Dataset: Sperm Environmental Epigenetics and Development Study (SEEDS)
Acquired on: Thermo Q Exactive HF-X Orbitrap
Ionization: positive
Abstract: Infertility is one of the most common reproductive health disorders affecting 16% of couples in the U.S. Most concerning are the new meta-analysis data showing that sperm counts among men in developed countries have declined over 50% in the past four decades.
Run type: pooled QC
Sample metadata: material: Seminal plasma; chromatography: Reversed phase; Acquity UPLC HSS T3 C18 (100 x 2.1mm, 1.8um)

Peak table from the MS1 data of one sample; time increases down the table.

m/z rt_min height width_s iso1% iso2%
164.984 5.50 3.0e7 9 - -
420.222 5.52 3.7e7 4 - -
422.201 5.52 3.1e7 4 35 -
522.028 5.54 4.9e7 6 - -
521.777 5.54 4.2e7 6 60 -
384.940 5.57 1.4e8 4 - -
116.986 5.64 3.2e7 10 - -
149.012 5.64 3.2e7 6 - -
480.243 5.72 7.0e8 4 47 -
510.520 5.72 1.4e8 4 - -
510.270 5.72 1.2e8 4 - -
569.564 5.72 5.8e7 6 - -
569.313 5.72 4.4e7 4 - -
415.722 5.74 9.8e7 4 - -
628.085 5.76 1.9e8 6 - -
627.835 5.76 1.5e8 9 92 -
533.040 5.81 1.1e8 5 - -
532.790 5.81 9.7e7 5 64 -
710.050 5.81 3.0e7 5 108 -
533.542 5.81 2.8e7 6 - -
670.582 5.86 8.2e7 6 47 -
670.332 5.86 6.0e7 6 123 -
536.667 5.86 4.0e7 6 - -
116.986 5.86 3.4e7 29 - -
536.867 5.86 3.3e7 5 - -
536.466 5.86 2.9e7 6 - -
487.588 5.92 6.6e8 5 77 -
510.516 5.92 1.0e8 5 57 -
510.766 5.92 9.4e7 5 - -
680.352 5.92 4.2e7 5 - -
149.012 5.99 3.3e7 21 - -
263.139 6.09 2.5e8 27 15 1
511.493 6.09 1.6e8 5 - -
341.679 6.09 1.5e8 6 - -
511.242 6.09 1.4e8 5 68 -
302.196 6.14 3.3e8 6 16 -
554.679 6.17 4.0e8 8 - -
554.880 6.17 3.1e8 8 - -
554.479 6.17 2.4e8 6 - -
693.098 6.17 2.1e8 8 46 -
462.400 6.17 1.8e8 9 - -
555.080 6.17 1.7e8 6 - -
583.301 6.17 1.5e8 6 - -
692.847 6.17 1.4e8 9 114 -
583.050 6.17 1.3e8 6 78 -
555.281 6.17 7.0e7 5 - -
923.795 6.17 3.1e7 5 87 -
539.797 6.17 2.9e7 5 61 -
540.048 6.17 2.8e7 5 - -
149.012 6.24 3.8e7 6 - -
164.984 6.29 3.7e7 45 - -
583.547 6.35 4.2e7 9 - -
583.296 6.35 3.3e7 8 79 -
612.339 6.37 2.4e8 6 - -
164.985 6.45 3.8e7 11 - -
116.986 6.45 3.7e7 60 - -
349.183 6.47 3.4e7 5 - -
776.397 6.55 4.1e7 5 52 -
621.319 6.55 3.0e7 5 4 -
260.186 6.69 1.4e8 5 - -
164.984 6.77 3.8e7 25 - -
776.790 6.82 2.9e7 8 - -
577.521 6.85 8.5e7 5 - -
577.270 6.85 7.2e7 5 - -
149.012 6.90 4.1e7 13 - -
545.768 7.03 1.1e8 6 57 -
637.069 7.06 3.3e7 5 - -
396.274 7.13 4.0e7 4 - -
149.012 7.16 4.3e7 12 - -
164.984 7.16 3.7e7 17 - -
712.368 7.18 3.6e7 5 - -
712.618 7.18 2.9e7 5 - -
738.050 7.24 8.8e7 6 - -
737.883 7.24 7.1e7 6 104 -
885.458 7.24 5.2e7 6 - -
738.383 7.24 5.0e7 6 - -
632.758 7.24 4.3e7 6 - -
885.658 7.24 4.3e7 6 - -
885.258 7.24 4.3e7 6 - -
632.900 7.24 3.5e7 6 - -
632.614 7.24 3.2e7 6 - -
885.859 7.24 3.1e7 6 - -
737.716 7.24 3.0e7 6 - -
164.984 7.29 3.6e7 6 - -
506.286 7.32 5.1e7 5 28 -
149.012 7.45 4.6e7 16 - -
164.984 7.47 3.9e7 14 - -
116.986 7.53 3.7e7 14 - -
612.514 7.55 1.2e8 5 - -
612.714 7.55 1.0e8 5 - -
765.391 7.55 9.8e7 5 53 -
612.314 7.55 7.1e7 5 - -
765.141 7.55 5.9e7 5 148 -
612.915 7.55 5.9e7 5 - -
617.322 7.74 2.0e8 5 4 -
617.522 7.74 1.7e8 5 - -
771.400 7.74 1.3e8 5 54 -
617.121 7.74 1.2e8 5 16 -
617.722 7.74 1.0e8 5 - -
771.150 7.74 8.1e7 5 144 -
